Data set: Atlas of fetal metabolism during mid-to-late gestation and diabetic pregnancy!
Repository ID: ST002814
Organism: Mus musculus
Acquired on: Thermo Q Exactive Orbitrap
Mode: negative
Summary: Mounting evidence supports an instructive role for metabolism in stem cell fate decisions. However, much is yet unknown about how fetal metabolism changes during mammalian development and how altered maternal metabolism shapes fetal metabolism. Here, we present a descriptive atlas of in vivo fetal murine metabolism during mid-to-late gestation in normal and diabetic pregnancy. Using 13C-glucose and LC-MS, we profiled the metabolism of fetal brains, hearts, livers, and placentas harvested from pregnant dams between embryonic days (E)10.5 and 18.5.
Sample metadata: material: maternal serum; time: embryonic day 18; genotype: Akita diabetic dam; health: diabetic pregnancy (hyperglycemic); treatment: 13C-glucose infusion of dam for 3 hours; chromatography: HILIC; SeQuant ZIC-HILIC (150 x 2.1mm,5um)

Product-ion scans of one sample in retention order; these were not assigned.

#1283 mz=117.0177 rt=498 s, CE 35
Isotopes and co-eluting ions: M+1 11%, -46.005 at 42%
59.0123[2.8%] 60.9916[7.3%] 71.0122[6.9%] 72.9681[4.2%] 73.0279[100.0%] 74.0312[6.0%]
87.0070[2.1%] 89.0413[3.6%] 99.0070[3.8%] 117.0177[12.9%]

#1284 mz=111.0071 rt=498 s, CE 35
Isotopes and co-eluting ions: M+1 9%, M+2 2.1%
57.0331[15.4%] 61.0284[4.0%] 64.9596[4.2%] 68.0489[5.2%] 68.9942[56.7%] 69.0330[8.5%]
69.0523[8.7%] 84.0156[5.3%] 84.0201[11.8%] 85.0279[100.0%]

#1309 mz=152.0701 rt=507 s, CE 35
52.9427[17.0%] 56.9949[16.4%] 60.0431[60.6%] 61.0190[100.0%] 64.9511[20.5%] 68.9964[35.9%]
74.0054[47.0%] 74.0226[41.4%] 77.0135[35.1%] 117.8369[17.7%] 122.0356[47.6%] 134.0342[41.5%]

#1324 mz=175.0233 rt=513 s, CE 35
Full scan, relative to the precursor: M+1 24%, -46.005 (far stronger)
69.0330[15.2%] 78.9572[3.2%] 85.0278[6.0%] 86.0311[3.7%] 87.0071[100.0%] 87.0345[3.0%]
88.0106[7.4%] 88.0386[2.6%] 112.0104[3.5%] 113.0139[10.8%] 113.0226[6.4%] 131.0805[15.2%]
132.0844[15.5%] 133.0318[3.1%] 157.0015[2.0%]

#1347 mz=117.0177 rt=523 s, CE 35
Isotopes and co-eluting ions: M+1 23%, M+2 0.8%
73.0279[100.0%] 74.0313[7.8%] 99.0071[10.5%] 117.0177[25.2%]

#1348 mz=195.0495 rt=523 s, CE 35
59.0123[5.4%] 61.0189[2.4%] 71.0122[5.3%] 72.9914[7.9%] 75.0072[28.6%] 78.9574[22.7%]
80.9637[6.6%] 85.0277[3.3%] 86.0312[2.5%] 87.0071[4.6%] 87.0346[2.9%] 88.0104[2.6%]
89.0140[6.5%] 89.0226[4.6%] 90.0172[2.8%] 96.9433[2.9%] 96.9679[100.0%] 99.0070[2.5%]
103.0021[4.3%] 114.0260[3.3%] 115.0293[7.9%] 116.0326[2.2%] 129.0176[12.1%] 158.9235[3.0%]
159.0281[2.4%] 176.9340[3.8%] 177.0389[4.5%] 195.0498[18.3%]

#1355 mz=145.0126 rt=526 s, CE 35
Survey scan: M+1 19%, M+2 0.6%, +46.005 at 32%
57.0331[9.2%] 73.0280[14.6%] 83.0119[2.2%] 101.0227[100.0%] 102.0262[7.0%] 145.0128[8.0%]

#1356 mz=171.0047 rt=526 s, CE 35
78.9574[100.0%] 84.0073[7.0%] 96.9584[60.3%] 101.0229[5.3%] 111.0071[11.6%] 127.0748[21.6%]

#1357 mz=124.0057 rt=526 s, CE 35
78.9575[17.6%] 79.9555[46.7%] 86.9195[9.1%] 124.0058[100.0%]

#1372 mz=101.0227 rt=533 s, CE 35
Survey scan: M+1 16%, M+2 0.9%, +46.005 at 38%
56.9943[100.0%] 57.0331[9.9%] 60.9916[56.4%] 71.0121[7.3%] 73.0278[22.7%] 101.0227[67.7%]

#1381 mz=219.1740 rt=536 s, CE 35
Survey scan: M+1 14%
219.0836[1.2%] 219.1295[1.3%] 219.1742[100.0%] 219.2087[1.6%] 219.2531[1.1%]

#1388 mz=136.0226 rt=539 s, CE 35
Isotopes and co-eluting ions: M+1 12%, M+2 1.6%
73.0190[21.4%] 73.9949[4.1%] 74.0224[21.7%] 74.9982[5.3%] 78.9574[8.0%] 91.0295[3.1%]
92.0330[3.4%] 118.0121[100.0%] 119.0155[7.2%] 136.0226[40.7%]

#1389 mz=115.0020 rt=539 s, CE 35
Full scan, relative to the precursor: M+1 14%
71.0123[100.0%] 71.0485[3.3%] 72.0156[7.2%] 115.0019[13.6%]

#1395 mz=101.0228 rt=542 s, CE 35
57.0331[6.3%] 59.0123[100.0%] 60.0075[4.2%] 60.0156[2.2%] 73.0280[3.6%]

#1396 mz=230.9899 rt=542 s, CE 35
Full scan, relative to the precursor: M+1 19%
71.0123[6.4%] 72.9915[2.1%] 79.9557[2.6%] 107.0486[14.9%] 115.0021[34.1%] 133.0126[100.0%]
151.0386[8.5%] 187.0055[5.3%]

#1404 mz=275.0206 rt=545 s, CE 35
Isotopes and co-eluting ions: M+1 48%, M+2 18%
71.0122[5.8%] 105.0178[2.5%] 115.0021[69.0%] 116.0052[3.1%] 133.0124[5.2%] 158.0128[5.3%]
159.0089[100.0%] 275.0208[44.2%]

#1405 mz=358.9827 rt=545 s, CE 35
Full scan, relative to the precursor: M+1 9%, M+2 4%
119.0484[3.2%] 135.0437[2.3%] 137.0590[3.1%] 163.0379[2.8%] 181.0490[57.2%] 199.0054[11.5%]
215.0003[4.7%] 217.0159[3.1%] 261.0063[100.0%]

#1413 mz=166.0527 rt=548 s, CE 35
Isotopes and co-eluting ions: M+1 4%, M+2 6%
68.9942[20.5%] 79.9557[35.8%] 80.9636[4.4%] 122.0312[1.9%] 166.0527[100.0%]

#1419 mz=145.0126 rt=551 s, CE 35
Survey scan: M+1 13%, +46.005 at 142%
55.0444[3.8%] 56.9943[33.3%] 57.0331[9.2%] 71.0122[5.7%] 73.0280[20.2%] 74.0233[5.4%]
76.9563[5.1%] 83.0485[13.2%] 84.0439[5.8%] 86.0236[5.8%] 101.0229[100.0%] 101.0593[19.6%]
102.0262[10.9%] 114.0547[9.6%] 118.0273[5.0%] 127.0498[6.4%] 145.0130[12.5%]

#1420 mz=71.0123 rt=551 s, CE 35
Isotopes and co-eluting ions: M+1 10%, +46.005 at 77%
59.2741[3.2%] 71.0123[100.0%]

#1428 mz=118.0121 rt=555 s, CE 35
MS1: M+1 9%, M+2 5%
57.9048[2.5%] 59.0122[2.5%] 72.0074[6.7%] 73.0190[22.5%] 73.0278[19.5%] 74.0225[27.8%]
74.0312[48.3%] 75.0347[9.4%] 78.9574[100.0%] 87.0517[3.6%] 100.0108[5.9%] 106.9988[2.8%]
109.1447[2.8%] 118.0127[6.0%]

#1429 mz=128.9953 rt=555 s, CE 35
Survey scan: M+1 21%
50.9009[1.6%] 57.0330[6.0%] 58.9924[78.5%] 63.0453[1.6%] 67.0111[1.8%] 67.0174[6.8%]
68.9942[62.7%] 71.0124[2.1%] 79.9558[10.9%] 85.0278[7.6%] 105.9898[2.3%] 128.9953[100.0%]

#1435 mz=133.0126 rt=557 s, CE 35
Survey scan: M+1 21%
71.0123[43.8%] 72.0157[2.8%] 72.9915[8.5%] 89.0229[6.5%] 115.0021[100.0%] 116.0054[8.9%]
133.0125[39.5%]

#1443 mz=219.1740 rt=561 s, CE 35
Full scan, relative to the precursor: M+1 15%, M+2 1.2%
219.0776[0.8%] 219.1389[1.3%] 219.1742[100.0%] 219.2204[0.7%] 219.2590[1.3%]

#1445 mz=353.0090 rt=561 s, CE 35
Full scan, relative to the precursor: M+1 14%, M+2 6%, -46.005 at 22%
78.9576[2.5%] 92.0328[3.2%] 111.0072[3.0%] 156.9344[5.3%] 183.9720[3.9%] 211.9671[6.9%]
236.9016[27.8%] 237.0349[12.7%] 254.9130[4.2%] 263.0004[3.7%] 265.0299[100.0%] 283.0400[2.6%]
309.0196[26.0%] 353.0090[3.7%]

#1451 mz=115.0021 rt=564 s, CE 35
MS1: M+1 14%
71.0123[100.0%] 72.0152[5.8%] 115.0021[13.2%]

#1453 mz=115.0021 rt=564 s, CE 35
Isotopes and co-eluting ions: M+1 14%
59.0124[2.5%] 60.9916[9.1%] 72.0157[3.6%] 72.9681[5.6%] 73.0279[100.0%] 74.0314[6.2%]
99.0072[9.4%]

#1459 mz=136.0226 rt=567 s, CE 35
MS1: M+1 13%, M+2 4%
72.9914[2.5%] 73.0190[21.7%] 73.9949[8.0%] 74.0223[23.9%] 74.9982[5.1%] 75.0072[17.1%]
76.0105[22.1%] 78.9574[15.5%] 90.0263[3.7%] 91.0295[3.7%] 92.0329[2.9%] 96.9682[2.2%]
118.0121[100.0%] 119.0154[7.9%] 136.0226[39.1%]

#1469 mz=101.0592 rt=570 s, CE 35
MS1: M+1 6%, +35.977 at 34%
56.9943[74.7%] 57.0331[1.8%] 60.9916[43.4%] 71.0122[4.7%] 72.9012[1.7%] 73.0279[4.3%]
99.0411[4.2%] 101.0592[100.0%]

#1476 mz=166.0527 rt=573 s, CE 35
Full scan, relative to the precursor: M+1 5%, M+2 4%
68.9941[18.5%] 79.9557[34.8%] 80.9635[3.7%] 87.0071[0.8%] 122.0310[1.7%] 122.9660[0.9%]
136.0513[0.9%] 166.0527[100.0%]
